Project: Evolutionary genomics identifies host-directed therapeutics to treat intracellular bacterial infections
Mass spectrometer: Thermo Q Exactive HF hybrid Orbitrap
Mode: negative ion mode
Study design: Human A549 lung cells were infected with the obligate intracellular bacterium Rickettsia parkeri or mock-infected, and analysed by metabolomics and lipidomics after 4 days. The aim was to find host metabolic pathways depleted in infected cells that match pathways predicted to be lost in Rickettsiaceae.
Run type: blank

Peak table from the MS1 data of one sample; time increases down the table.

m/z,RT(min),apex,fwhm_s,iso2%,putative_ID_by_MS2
433.335,5.96,4.0e5,6,-,
381.374,5.97,4.9e6,4,4,
339.200,5.97,9.9e5,6,-,
587.508,5.97,8.9e5,3,-,
713.650,5.97,8.6e5,4,15,
844.609,5.97,7.4e5,4,-,PC 36:2; C44H84NO8P [M+CH3COO]-
736.575,5.97,5.5e5,4,-,
331.267,5.97,4.8e5,5,-,
419.320,5.97,4.6e5,4,-,
666.511,5.97,4.4e5,4,-,
465.431,5.97,3.5e5,3,-,
301.792,5.97,5.3e5,3,-,
326.188,5.97,3.3e5,5,-,
311.296,5.98,3.3e5,4,-,
301.787,5.99,3.4e5,6,-,
723.331,6.01,9.9e5,3,9,
839.395,6.01,4.7e5,7,-,
572.433,6.01,6.8e5,4,9,
841.410,6.02,3.6e5,10,-,
801.343,6.04,1.0e6,4,14,
785.348,6.09,5.3e5,4,-,
664.310,6.13,2.5e7,4,7,
727.306,6.13,1.1e6,5,11,
301.792,6.15,3.5e5,2,-,
624.449,6.16,7.5e5,5,-,
471.384,6.16,4.8e5,5,-,
604.459,6.17,4.6e5,4,-,
621.475,6.17,1.2e6,5,11,
581.527,6.17,9.8e5,6,-,
578.527,6.17,4.3e5,4,-,
598.517,6.18,6.8e6,5,8,
595.543,6.18,1.7e6,6,10,
571.498,6.18,1.3e6,5,32,
607.459,6.18,7.4e5,5,11,
619.554,6.18,5.6e5,5,-,
695.505,6.18,5.1e5,5,19,
625.452,6.19,3.0e5,5,-,
582.530,6.20,4.2e5,6,-,
829.374,6.20,3.2e5,4,-,
773.311,6.22,5.9e5,4,-,
